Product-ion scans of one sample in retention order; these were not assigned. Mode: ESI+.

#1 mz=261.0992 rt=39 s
mzs = [86.0971, 99.0414, 113.0562, 114.0667, 115.0656, 115.0840, 130.0515, 156.1331, 206.0653, 208.8452, 214.1326, 218.0984, 230.0547, 261.1001]
intensities = [9.57, 3.02, 6.56, 100.00, 3.80, 4.32, 3.67, 3.02, 3.02, 3.15, 6.95, 3.93, 3.93, 10.49]

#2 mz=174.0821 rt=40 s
mzs = [86.0610, 87.0440, 104.0685, 113.9397, 118.0635, 125.0675, 128.0526, 129.0103, 132.0423, 150.0123, 155.0675, 155.9703, 158.1298, 174.0815]
intensities = [6.25, 45.08, 7.89, 10.20, 9.87, 8.23, 17.11, 7.57, 13.82, 5.26, 9.87, 11.51, 6.58, 100.00]

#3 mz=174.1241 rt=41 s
mzs = [87.0434, 100.0761, 101.9825, 104.0703, 113.9392, 125.9738, 127.0397, 128.0223, 128.9248, 139.0409, 143.0801, 156.1042, 157.9647, 174.1242]
intensities = [2.25, 1.11, 0.73, 0.73, 0.83, 1.04, 1.77, 1.00, 0.80, 0.76, 1.39, 1.18, 0.97, 100.00]

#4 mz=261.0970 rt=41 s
mzs = [99.0443, 113.0560, 114.0645, 115.0624, 130.0474, 160.0600, 175.1107, 185.0145, 187.0280, 190.9355, 201.0784, 206.8719, 216.0677, 261.0981]
intensities = [7.82, 6.09, 100.00, 9.56, 6.96, 6.30, 6.52, 5.65, 5.65, 6.96, 7.61, 5.65, 6.30, 12.61]

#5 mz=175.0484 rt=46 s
mzs = [76.0362, 87.0437, 88.0479, 126.0650, 131.0607, 143.0794, 156.0753, 157.0141, 158.0101, 158.1192, 159.0304, 159.0627, 173.0807]
intensities = [34.44, 95.09, 50.83, 34.44, 54.11, 44.26, 55.74, 34.44, 31.15, 67.22, 37.69, 49.17, 100.00]

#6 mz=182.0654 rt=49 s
mzs = [97.9700, 103.0408, 113.9622, 119.0717, 131.9769, 141.9587, 147.0673, 149.0234, 153.0543, 159.9704, 164.0678, 165.0748, 166.0469, 182.0675]
intensities = [28.44, 7.35, 13.51, 45.97, 9.00, 38.62, 11.38, 10.19, 18.01, 31.27, 7.11, 30.10, 23.69, 100.00]

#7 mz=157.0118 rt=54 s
mzs = [95.0117, 116.9817, 138.9324, 138.9488, 139.0029, 146.0304, 157.0127]
intensities = [6.25, 5.65, 3.43, 6.05, 100.00, 5.85, 53.42]

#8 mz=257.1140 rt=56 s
mzs = [108.0458, 125.0728, 125.0955, 141.0559, 145.0586, 161.1083, 166.0967, 170.9167, 184.9929, 211.1201, 239.1472, 240.0905, 240.1554, 257.1134]
intensities = [10.07, 7.98, 7.98, 11.11, 14.23, 7.64, 11.11, 7.98, 7.98, 8.33, 13.20, 15.62, 9.03, 100.00]

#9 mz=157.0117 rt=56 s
mzs = [74.9298, 77.0385, 82.0518, 95.0090, 106.9917, 126.9570, 134.9973, 135.9426, 138.1128, 139.0034, 140.0058, 157.0130]
intensities = [5.70, 3.23, 5.32, 5.51, 11.22, 3.61, 4.94, 3.23, 5.89, 100.00, 10.27, 35.74]

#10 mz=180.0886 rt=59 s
mzs = [98.9857, 111.0465, 132.0558, 135.0287, 137.0850, 155.9348, 167.0422, 180.0917]
intensities = [5.38, 5.04, 3.19, 4.20, 11.43, 4.54, 6.72, 100.00]

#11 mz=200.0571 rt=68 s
mzs = [125.0225, 126.0279, 128.9466, 153.1054, 154.0453, 158.0008, 158.9618, 160.0702, 171.0884, 176.9721, 180.9859, 181.0945, 182.0413, 200.0591]
intensities = [100.00, 8.31, 11.18, 10.31, 12.32, 17.19, 19.48, 8.59, 8.59, 30.08, 10.03, 7.74, 49.00, 18.91]

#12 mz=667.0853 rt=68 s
mzs = [172.0651, 188.0671, 245.1049, 250.9776, 292.9593, 316.0952, 331.9648, 361.0144, 368.9409, 455.9903, 458.0357, 595.0796, 621.6760, 622.0309]
intensities = [9.21, 8.22, 9.54, 9.21, 9.54, 9.87, 15.78, 9.54, 9.87, 16.11, 10.20, 11.18, 10.20, 100.00]

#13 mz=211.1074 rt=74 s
mzs = [95.0147, 98.0591, 114.0553, 120.0543, 125.9860, 134.9433, 138.9957, 149.0598, 156.0303, 164.1077, 186.9654, 208.0681, 211.1074]
intensities = [2.86, 9.54, 5.09, 5.56, 3.97, 3.18, 3.81, 3.50, 3.34, 2.70, 3.97, 5.72, 100.00]

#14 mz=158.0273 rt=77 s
mzs = [79.0540, 83.0497, 93.0692, 106.9924, 112.0747, 113.0293, 125.0075, 128.9507, 130.0835, 135.0467, 158.0283]
intensities = [5.41, 5.65, 6.12, 21.41, 12.00, 5.41, 5.41, 14.36, 5.41, 5.41, 100.00]

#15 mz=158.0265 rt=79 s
mzs = [106.9920, 113.0269, 114.9670, 116.9751, 119.9654, 121.1008, 125.0058, 125.0507, 135.9419, 139.0366, 143.1204, 145.9416, 146.9596, 158.0282]
intensities = [19.69, 4.31, 3.69, 6.46, 5.08, 3.85, 13.54, 3.54, 4.31, 4.61, 4.15, 4.77, 8.31, 100.00]

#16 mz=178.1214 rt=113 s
mzs = [91.0535, 98.9543, 119.0297, 119.0507, 135.0326, 161.0638, 164.0723, 172.0206, 178.1239]
intensities = [15.70, 3.66, 8.39, 23.66, 6.02, 3.87, 6.88, 4.52, 100.00]

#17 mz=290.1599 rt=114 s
mzs = [86.0934, 111.0439, 114.0601, 120.0625, 129.0587, 133.0846, 143.0797, 143.1212, 146.0815, 213.0758, 231.0784, 232.0848, 247.0552, 290.1563]
intensities = [11.80, 18.02, 9.31, 13.35, 16.77, 10.56, 8.39, 9.63, 10.25, 8.39, 9.31, 9.01, 12.73, 100.00]

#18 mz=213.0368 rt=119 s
mzs = [89.0592, 133.0852, 177.1127, 195.1226, 196.1250, 213.0390]
intensities = [17.88, 15.17, 5.67, 100.00, 6.49, 6.14]

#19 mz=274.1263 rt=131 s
mzs = [97.0668, 129.1025, 132.1008, 139.0439, 157.1055, 173.1230, 179.0832, 197.0778, 199.0659, 211.0983, 223.0556, 238.1045, 248.0602, 274.1281]
intensities = [6.74, 5.95, 8.73, 9.12, 9.12, 5.55, 6.95, 6.74, 6.15, 5.55, 6.15, 6.55, 5.95, 100.00]

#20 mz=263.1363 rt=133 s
mzs = [261.1313, 263.1346]
intensities = [100.00, 33.54]

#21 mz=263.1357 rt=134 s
mzs = [261.1302, 263.1368]
intensities = [100.00, 27.31]

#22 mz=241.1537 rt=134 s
mzs = [89.0594, 90.0636, 133.0876, 134.0876, 135.0888, 146.0429, 163.0784, 172.9744, 178.1145, 196.1228, 207.0801, 224.1004, 239.1462, 241.1533]
intensities = [100.00, 63.02, 59.69, 31.36, 10.30, 6.52, 7.73, 5.30, 25.91, 5.30, 7.57, 4.85, 11.82, 12.72]

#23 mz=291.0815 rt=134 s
mzs = [86.0980, 116.0692, 131.0474, 132.0546, 136.0765, 163.0745, 189.0483, 203.0025, 229.0186, 230.0175, 230.0523, 231.0895, 248.0607, 289.0898]
intensities = [7.47, 8.67, 38.06, 13.01, 12.77, 8.44, 8.19, 10.85, 11.80, 21.45, 9.88, 7.71, 9.88, 100.00]

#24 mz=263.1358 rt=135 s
mzs = [261.1309, 263.1348]
intensities = [100.00, 33.29]

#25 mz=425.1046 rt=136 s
mzs = [84.0438, 98.0635, 121.0191, 198.1116, 199.0142, 217.0559, 249.0638, 255.0602, 264.8991, 279.1173, 329.0611, 407.1571, 423.1944, 425.1067]
intensities = [11.46, 13.38, 10.19, 12.42, 15.28, 10.83, 19.10, 11.46, 10.51, 12.74, 11.46, 14.65, 21.66, 100.00]

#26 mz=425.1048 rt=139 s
mzs = [127.0798, 136.0738, 148.0574, 161.0581, 180.0716, 199.0220, 214.0428, 215.1375, 231.1145, 249.0724, 250.0741, 255.1262, 364.3978, 425.1093]
intensities = [6.98, 13.39, 7.36, 5.47, 7.92, 8.30, 7.55, 7.92, 6.41, 100.00, 6.79, 6.79, 9.06, 76.81]

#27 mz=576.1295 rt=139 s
mzs = [174.0251, 192.0328, 236.0251, 254.0363, 346.1078, 395.1052, 397.0680, 398.0702, 399.0773, 415.0809, 416.0785, 417.0799, 443.0769, 573.1689]
intensities = [18.59, 17.69, 27.61, 18.23, 6.32, 8.12, 45.85, 11.19, 9.20, 100.00, 15.34, 11.37, 8.48, 6.50]

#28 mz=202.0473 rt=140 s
mzs = [86.0956, 93.0701, 121.1003, 137.0586, 165.0925, 171.0497, 183.0350, 202.0447]
intensities = [6.92, 6.20, 7.16, 5.97, 4.53, 8.83, 7.16, 100.00]

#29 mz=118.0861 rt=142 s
mzs = [117.0713, 118.0855]
intensities = [7.01, 100.00]

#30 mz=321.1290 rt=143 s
mzs = [129.0977, 131.0481, 158.0656, 181.0895, 187.0549, 202.0527, 212.0657, 218.0251, 261.1334, 272.1746, 273.9205, 276.1664, 319.1362, 321.1294]
intensities = [3.08, 3.08, 3.08, 3.38, 3.18, 3.28, 3.18, 3.38, 4.61, 3.80, 4.61, 3.18, 56.74, 100.00]

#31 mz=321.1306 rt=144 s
mzs = [261.1334, 319.1357, 321.1320]
intensities = [8.27, 100.00, 29.35]

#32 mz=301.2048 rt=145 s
mzs = [89.0599, 133.0856, 177.1115, 283.1750, 284.1784]
intensities = [27.81, 27.61, 13.70, 100.00, 13.27]

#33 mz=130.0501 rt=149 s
mzs = [83.0610, 84.0444, 130.0513]
intensities = [11.67, 52.44, 100.00]

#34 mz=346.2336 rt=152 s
mzs = [89.0599, 90.0642, 133.0858, 134.0879, 177.1126, 221.1392, 239.1496, 283.1760, 327.2010, 328.2050, 329.2074, 344.2283]
intensities = [50.34, 3.68, 47.97, 3.36, 16.44, 4.86, 3.94, 3.60, 100.00, 30.22, 5.40, 5.09]

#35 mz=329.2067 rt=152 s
mzs = [89.0598, 90.0633, 133.0858, 134.0888, 177.1118, 178.1153, 221.1385, 239.1485, 283.1750, 327.2006, 329.2082]
intensities = [96.39, 5.87, 100.00, 8.50, 36.74, 5.11, 7.68, 6.07, 9.09, 91.75, 4.74]

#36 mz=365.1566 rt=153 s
mzs = [305.1584, 363.1627, 365.1566]
intensities = [6.29, 35.77, 100.00]

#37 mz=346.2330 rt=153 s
mzs = [89.0598, 90.0637, 133.0858, 134.0891, 177.1121, 221.1374, 239.1502, 283.1743, 327.2010, 328.2049, 329.2066, 344.2273]
intensities = [44.14, 3.34, 48.93, 3.99, 19.86, 4.94, 3.17, 3.88, 100.00, 31.64, 5.99, 6.00]

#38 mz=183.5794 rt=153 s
mzs = [97.9679, 100.9926, 113.9585, 119.0018, 122.0394, 126.0412, 135.0504, 137.0584, 139.0517, 145.0167, 157.1395, 161.0647, 163.0284, 181.0374]
intensities = [8.96, 9.42, 8.82, 10.03, 8.82, 16.27, 7.30, 24.62, 38.75, 20.22, 5.93, 100.00, 28.12, 8.36]

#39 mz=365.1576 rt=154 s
mzs = [305.1570, 363.1622, 365.1592]
intensities = [8.66, 100.00, 21.34]

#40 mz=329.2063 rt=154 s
mzs = [87.0440, 89.0599, 90.0622, 133.0857, 134.0895, 177.1119, 178.1149, 195.1225, 221.1380, 239.1494, 283.1745, 327.2014]
intensities = [3.12, 100.00, 5.67, 90.33, 10.13, 36.33, 5.51, 4.82, 6.68, 7.30, 6.12, 85.40]

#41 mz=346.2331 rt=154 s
mzs = [89.0598, 133.0857, 134.0888, 177.1123, 221.1390, 239.1488, 283.1750, 327.2013, 328.2039, 329.2063, 344.2289]
intensities = [45.12, 45.46, 4.95, 22.09, 5.21, 3.00, 3.61, 100.00, 34.74, 6.40, 6.20]

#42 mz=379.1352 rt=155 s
mzs = [75.8968, 130.0843, 163.0240, 247.0705, 249.0484, 291.1058, 319.1357, 320.1328, 321.1216, 340.0283, 343.1895, 344.9643, 377.1429, 379.1316]
intensities = [3.67, 4.18, 4.31, 4.31, 3.80, 5.07, 15.97, 4.56, 10.39, 4.56, 5.07, 4.06, 100.00, 84.42]

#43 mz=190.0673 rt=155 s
mzs = [112.0813, 115.0160, 126.0426, 127.0059, 139.0510, 151.9934, 152.0554, 161.0682, 162.0577, 166.9801, 168.0517, 173.0654, 175.0738, 190.0695]
intensities = [5.64, 6.32, 11.96, 7.45, 29.79, 5.64, 5.64, 18.29, 4.97, 6.32, 8.35, 5.42, 6.32, 100.00]

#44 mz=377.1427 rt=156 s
mzs = [101.0672, 131.0123, 133.0854, 136.0763, 145.0982, 211.0632, 223.0305, 229.1056, 262.1438, 270.0826, 306.0360, 319.1364, 332.1363, 377.1411]
intensities = [2.96, 2.80, 3.04, 2.57, 2.34, 3.19, 2.88, 2.41, 2.80, 3.50, 3.04, 20.95, 2.96, 100.00]

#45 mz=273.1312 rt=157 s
mzs = [102.0495, 102.1280, 114.0606, 132.1024, 137.0598, 142.0242, 155.0667, 156.0131, 158.0930, 197.0796, 216.1611, 257.0824, 271.1092, 273.1305]
intensities = [11.27, 8.45, 7.89, 7.89, 6.76, 8.45, 6.76, 9.01, 6.76, 6.76, 7.32, 16.33, 7.32, 100.00]

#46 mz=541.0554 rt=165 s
mzs = [156.0116, 271.0313, 272.0343, 273.0277]
intensities = [45.73, 100.00, 15.49, 12.30]

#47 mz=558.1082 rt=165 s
mzs = [156.0104, 266.0966, 271.0291, 273.0271, 277.0486, 285.1299, 287.1831, 288.0851, 289.0894, 293.0129, 294.0245, 295.0080, 537.1553, 555.2667]
intensities = [7.35, 3.45, 21.23, 5.52, 3.68, 14.17, 14.56, 100.00, 14.33, 30.35, 4.14, 3.83, 3.45, 4.90]

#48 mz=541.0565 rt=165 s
mzs = [108.0435, 156.0108, 158.0085, 271.0308, 272.0342, 273.0266, 479.2473]
intensities = [3.06, 40.48, 3.52, 100.00, 10.16, 9.37, 5.91]

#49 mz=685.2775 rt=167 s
mzs = [89.0596, 133.0842, 156.0103, 177.1132, 271.0326, 415.2554, 416.2521, 417.2567]
intensities = [9.28, 14.54, 6.68, 8.48, 9.03, 100.00, 15.84, 4.89]

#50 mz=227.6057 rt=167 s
mzs = [126.0447, 139.0540, 143.0020, 145.0187, 152.0601, 161.0652, 163.0271, 174.0723, 183.0798, 184.0778, 189.0440, 205.0908, 207.0522, 225.0641]
intensities = [13.59, 23.26, 6.68, 25.62, 6.90, 48.55, 25.72, 14.15, 45.87, 7.01, 44.55, 100.00, 27.72, 13.14]

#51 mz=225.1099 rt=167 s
mzs = [144.9634, 145.0139, 155.0767, 163.0251, 168.0988, 181.0423, 183.0779, 184.9761, 196.0920, 204.0915, 205.0914, 207.0556, 208.0944, 225.1089]
intensities = [5.70, 9.63, 6.06, 11.94, 5.70, 10.52, 40.28, 9.63, 6.06, 8.20, 64.01, 19.43, 9.09, 100.00]

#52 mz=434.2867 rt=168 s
mzs = [89.0598, 133.0858, 177.1120, 221.1386, 265.1648, 327.2004, 371.2265, 415.2540, 416.2575, 417.2595, 432.2804]
intensities = [29.17, 37.79, 20.40, 7.75, 3.28, 3.33, 4.05, 100.00, 22.35, 5.14, 31.88]

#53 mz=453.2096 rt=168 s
mzs = [393.2103, 451.2150, 453.2098]
intensities = [11.47, 100.00, 48.78]

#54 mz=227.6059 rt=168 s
mzs = [139.0508, 145.0188, 148.0565, 150.0926, 161.0638, 163.0269, 174.0704, 181.0422, 183.0793, 189.0440, 205.0900, 207.0544, 208.0942, 209.1111]
intensities = [11.54, 31.06, 8.65, 8.99, 37.68, 30.21, 9.17, 9.17, 51.25, 47.85, 100.00, 57.53, 13.41, 11.20]

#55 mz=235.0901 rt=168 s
mzs = [98.0309, 99.9888, 100.9665, 147.0382, 155.0923, 160.0431, 161.0629, 182.0583, 183.0797, 203.0756, 205.0933, 213.0848, 216.0605, 235.0876]
intensities = [14.29, 16.07, 14.73, 24.11, 14.73, 26.78, 56.26, 24.56, 27.22, 15.18, 48.67, 17.86, 19.64, 100.00]

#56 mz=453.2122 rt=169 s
mzs = [393.2099, 451.2151, 453.2124]
intensities = [12.10, 100.00, 15.26]

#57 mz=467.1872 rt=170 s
mzs = [104.0538, 153.9957, 268.7779, 280.1414, 292.0557, 343.2505, 354.1797, 407.1915, 408.1865, 415.3044, 426.2067, 428.1365, 465.1949, 467.1861]
intensities = [4.57, 3.74, 3.74, 3.59, 4.29, 3.87, 5.95, 35.28, 6.23, 4.01, 4.15, 3.87, 100.00, 55.03]

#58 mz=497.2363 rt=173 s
mzs = [128.0543, 181.0956, 216.0825, 239.1300, 241.0401, 249.0487, 259.1061, 352.4078, 453.2010, 465.1454, 494.2655, 495.1700, 495.2458, 497.2348]
intensities = [0.85, 1.37, 1.18, 0.90, 1.44, 0.78, 0.80, 1.09, 0.80, 1.30, 1.09, 0.80, 2.84, 100.00]

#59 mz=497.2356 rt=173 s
mzs = [115.0550, 134.0716, 221.1268, 237.1927, 284.0443, 321.0091, 324.1394, 428.3860, 437.2341, 452.0570, 495.2401, 497.2356]
intensities = [0.68, 0.66, 0.64, 0.68, 0.64, 0.84, 0.66, 0.68, 2.33, 0.66, 20.35, 100.00]

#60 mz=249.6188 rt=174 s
mzs = [139.0494, 145.0159, 160.0548, 161.0659, 163.0259, 174.0730, 181.0386, 183.0774, 189.0442, 205.0916, 207.0540, 227.1054, 228.1079, 233.0709]
intensities = [13.18, 35.11, 7.55, 44.79, 26.11, 12.46, 14.74, 38.33, 37.84, 46.47, 27.19, 100.00, 11.98, 63.27]

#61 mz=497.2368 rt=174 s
mzs = [437.2363, 495.2412, 497.2375]
intensities = [11.51, 100.00, 32.01]

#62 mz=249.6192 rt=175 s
mzs = [119.0892, 145.0154, 160.0617, 161.0644, 183.0783, 189.0446, 190.0455, 196.0838, 205.0382, 205.0910, 207.0528, 215.1076, 227.1027, 233.0712]
intensities = [17.72, 54.33, 23.62, 58.66, 30.31, 66.12, 16.14, 32.27, 24.41, 55.12, 50.00, 17.72, 100.00, 68.87]

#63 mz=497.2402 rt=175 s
mzs = [437.2361, 495.2415, 497.2402]
intensities = [10.82, 100.00, 11.41]

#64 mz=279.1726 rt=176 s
mzs = [86.0936, 109.0694, 120.0800, 121.0620, 121.0818, 130.0875, 132.0480, 137.0979, 155.1078, 183.0993, 187.0558, 191.0120, 261.0917, 261.1198]
intensities = [7.71, 5.53, 100.00, 7.71, 8.30, 7.71, 5.73, 9.48, 7.12, 6.13, 6.72, 7.71, 5.93, 14.23]

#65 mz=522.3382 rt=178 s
mzs = [89.0597, 133.0858, 177.1116, 221.1377, 265.1637, 309.1906, 459.2795, 503.3061, 504.3094, 505.3104, 520.3328, 522.3397]
intensities = [30.69, 37.62, 19.93, 8.29, 4.70, 4.09, 3.46, 100.00, 23.93, 5.25, 91.94, 5.57]

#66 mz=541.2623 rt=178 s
mzs = [128.0625, 143.0449, 163.0793, 175.1138, 303.1131, 329.0736, 331.1657, 390.0992, 483.1148, 539.2679, 541.2626]
intensities = [0.50, 0.56, 0.75, 0.52, 0.52, 0.50, 0.56, 0.52, 0.53, 1.42, 100.00]

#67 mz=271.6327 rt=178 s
mzs = [139.0517, 145.0170, 161.0654, 163.0273, 174.0689, 183.0790, 189.0449, 196.0853, 205.0920, 207.0530, 227.1052, 233.0696, 249.1170, 251.0795]
intensities = [16.62, 33.54, 29.24, 23.80, 14.97, 31.69, 20.82, 20.72, 40.22, 44.10, 43.70, 64.53, 100.00, 41.86]

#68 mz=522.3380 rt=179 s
mzs = [89.0598, 133.0857, 177.1120, 221.1381, 265.1643, 309.1901, 503.3062, 504.3099, 505.3107, 520.3328, 522.3379]
intensities = [35.84, 38.67, 20.29, 8.02, 5.04, 3.70, 100.00, 23.65, 4.94, 93.55, 4.72]

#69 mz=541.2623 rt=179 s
mzs = [481.2592, 482.2462, 539.1501, 539.2658, 541.2613]
intensities = [4.33, 0.71, 0.69, 22.78, 100.00]

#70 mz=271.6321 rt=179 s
mzs = [145.0208, 161.0647, 163.0275, 183.0769, 189.0417, 196.0875, 205.0929, 207.0525, 218.1011, 227.1036, 231.0543, 233.0712, 249.1173, 251.0800]
intensities = [17.83, 26.20, 21.97, 18.39, 22.52, 12.50, 14.06, 32.17, 12.50, 24.45, 10.94, 31.07, 100.00, 38.60]

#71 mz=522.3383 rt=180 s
mzs = [87.0441, 89.0595, 133.0856, 134.0888, 177.1118, 221.1382, 265.1628, 309.1908, 459.2789, 503.3064, 504.3090, 505.3100, 520.3325, 522.3400]
intensities = [3.73, 49.71, 49.00, 3.49, 25.88, 7.62, 4.69, 3.92, 3.51, 100.00, 23.02, 5.34, 89.16, 3.91]

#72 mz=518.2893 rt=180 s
mzs = [87.0446, 89.0597, 103.0386, 133.0854, 177.1117, 221.1377, 265.1647, 503.3057, 504.3093]
intensities = [3.42, 38.67, 4.86, 37.13, 21.18, 6.19, 3.88, 100.00, 14.05]

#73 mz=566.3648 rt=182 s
mzs = [89.0599, 133.0858, 177.1120, 221.1385, 265.1649, 547.3328, 548.3364, 549.3386, 564.3593, 566.3651]
intensities = [25.37, 30.05, 13.66, 4.72, 3.47, 64.99, 15.98, 3.87, 100.00, 5.72]

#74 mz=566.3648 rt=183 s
mzs = [89.0598, 133.0857, 177.1121, 221.1392, 265.1646, 547.3327, 548.3359, 549.3369, 564.3590, 566.3641]
intensities = [25.59, 28.08, 13.82, 5.01, 3.70, 68.60, 17.40, 3.59, 100.00, 5.85]

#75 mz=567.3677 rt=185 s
mzs = [87.0440, 89.0601, 133.0858, 134.0883, 177.1122, 221.1369, 265.1639, 547.3328, 548.3362, 549.3402, 564.3591, 565.3633]
intensities = [4.81, 40.62, 49.51, 3.42, 20.15, 7.79, 3.46, 73.34, 31.79, 6.23, 100.00, 45.02]

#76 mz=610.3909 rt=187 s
mzs = [89.0599, 133.0857, 177.1125, 221.1386, 591.3586, 592.3621, 593.3658, 608.3858, 610.3901]
intensities = [19.97, 24.83, 11.71, 3.47, 45.34, 13.85, 3.13, 100.00, 6.51]

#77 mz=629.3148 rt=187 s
mzs = [117.0553, 117.0717, 137.0621, 335.1737, 375.8192, 402.0794, 421.2251, 468.8135, 481.1213, 583.1470, 608.8047, 626.3264, 627.2193, 629.3135]
intensities = [0.62, 0.65, 0.62, 0.79, 0.79, 0.74, 0.62, 0.60, 0.65, 0.72, 0.58, 0.90, 0.62, 100.00]

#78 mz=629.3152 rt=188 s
mzs = [209.0858, 269.0909, 279.1063, 315.6635, 321.9731, 339.7469, 453.2643, 465.0882, 517.7594, 569.3097, 570.3280, 621.7794, 627.3206, 629.3162]
intensities = [0.82, 0.77, 0.73, 0.73, 0.73, 0.80, 0.82, 0.75, 1.08, 1.51, 1.06, 0.75, 15.41, 100.00]

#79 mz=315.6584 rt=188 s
mzs = [89.0590, 144.0738, 145.0182, 163.0240, 166.0901, 189.0443, 196.0848, 207.0518, 233.0685, 240.1071, 251.0818, 277.0970, 293.1475, 315.6581]
intensities = [8.41, 7.35, 8.08, 5.91, 10.05, 16.15, 10.51, 13.14, 28.62, 5.78, 13.73, 13.60, 36.13, 100.00]

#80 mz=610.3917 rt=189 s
mzs = [89.0598, 133.0858, 177.1122, 221.1375, 591.3586, 592.3627, 593.3647, 608.3854, 610.3883]
intensities = [18.42, 19.29, 9.81, 3.33, 45.34, 13.89, 3.50, 100.00, 6.96]

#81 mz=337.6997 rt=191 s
mzs = [89.0597, 133.0858, 144.0764, 166.0900, 177.1115, 183.0776, 188.1031, 207.0538, 210.1157, 233.0686, 251.0801, 315.1598, 321.1172, 329.1884]
intensities = [100.00, 65.57, 56.30, 73.34, 21.97, 17.84, 61.13, 26.09, 26.51, 37.22, 23.42, 37.02, 20.72, 32.07]

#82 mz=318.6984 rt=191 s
mzs = [80.0538, 87.0446, 89.0598, 90.0617, 102.0673, 111.0733, 124.0815, 131.0694, 133.0858, 146.0948, 155.0986, 177.1125, 199.1256, 221.1391]
intensities = [21.45, 4.99, 100.00, 4.75, 20.50, 4.89, 20.07, 5.91, 94.97, 10.41, 25.10, 43.63, 6.27, 5.62]

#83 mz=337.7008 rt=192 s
mzs = [89.0606, 133.0849, 144.0779, 163.0293, 166.0907, 177.1127, 188.1027, 189.0447, 207.0545, 210.1158, 251.0848, 277.0975, 315.1577, 329.1872]
intensities = [100.00, 57.45, 56.49, 23.62, 87.01, 24.06, 41.37, 23.74, 29.64, 39.65, 23.09, 23.09, 35.01, 45.87]

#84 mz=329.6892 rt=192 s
mzs = [89.0599, 107.0685, 131.0681, 133.0869, 134.0890, 144.0773, 166.0898, 175.0937, 177.1121, 188.1028, 210.1194, 221.1376, 232.1312, 283.1715]
intensities = [100.00, 4.30, 5.10, 58.59, 6.29, 45.65, 55.71, 7.35, 35.67, 25.61, 8.67, 11.71, 5.03, 5.43]

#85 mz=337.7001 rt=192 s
mzs = [89.0597, 133.0868, 144.0776, 166.0902, 177.1096, 188.1034, 189.0452, 196.0876, 205.0923, 207.0562, 210.1166, 233.0727, 321.1241, 329.1860]
intensities = [100.00, 39.49, 64.59, 56.44, 15.68, 32.22, 16.98, 16.98, 20.76, 19.30, 14.51, 29.48, 15.24, 29.18]

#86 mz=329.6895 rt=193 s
mzs = [89.0593, 107.0711, 112.8753, 133.0857, 144.0775, 166.0902, 170.0618, 177.1135, 178.1164, 188.1045, 210.1183, 221.1362, 222.1439, 263.1004]
intensities = [100.00, 9.08, 7.82, 41.31, 76.66, 59.77, 11.58, 34.59, 10.49, 21.91, 10.64, 10.80, 12.52, 6.88]

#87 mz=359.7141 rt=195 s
mzs = [89.0598, 133.0855, 144.0768, 166.0900, 177.1124, 188.1034, 189.0421, 210.1194, 232.1314, 233.0694, 254.1452, 337.1676, 340.7171, 351.1998]
intensities = [100.00, 71.49, 61.19, 50.93, 38.88, 49.21, 11.88, 18.26, 23.76, 9.77, 10.42, 9.77, 12.48, 40.34]

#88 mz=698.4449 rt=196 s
mzs = [87.0442, 89.0597, 133.0858, 177.1121, 221.1381, 679.4111, 680.4170, 696.4380, 698.4435]
intensities = [3.62, 25.85, 33.47, 14.21, 3.06, 29.35, 7.98, 100.00, 8.53]

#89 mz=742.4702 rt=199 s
mzs = [89.0601, 133.0853, 134.0902, 177.1119, 723.4371, 724.4404, 740.4635, 742.4694]
intensities = [30.44, 31.62, 3.48, 11.70, 23.56, 7.57, 100.00, 9.64]

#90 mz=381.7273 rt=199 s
mzs = [89.0599, 133.0853, 144.0764, 166.0898, 177.1125, 188.1032, 210.1161, 221.1372, 232.1316, 243.1510, 362.2221, 362.7230, 373.2143, 373.7175]
intensities = [100.00, 76.37, 32.45, 43.38, 29.05, 47.44, 20.40, 15.61, 18.85, 7.85, 9.01, 14.76, 35.03, 13.21]

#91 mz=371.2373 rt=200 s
mzs = [80.0543, 87.0460, 89.0600, 102.0663, 133.0857, 146.0941, 155.0983, 166.0887, 177.1123, 188.1018, 199.1248, 221.1374, 243.1532, 362.2241]
intensities = [7.29, 5.27, 100.00, 16.32, 83.50, 6.59, 23.14, 18.10, 40.84, 5.85, 15.04, 13.72, 8.06, 11.90]

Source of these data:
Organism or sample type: Homo sapiens
Acquired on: maXis impact HD
Method: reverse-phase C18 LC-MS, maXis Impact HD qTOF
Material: stool (fecal swab)
Extract: 90% ethanol-water
Data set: American Gut Phase 1 - Metabolomics
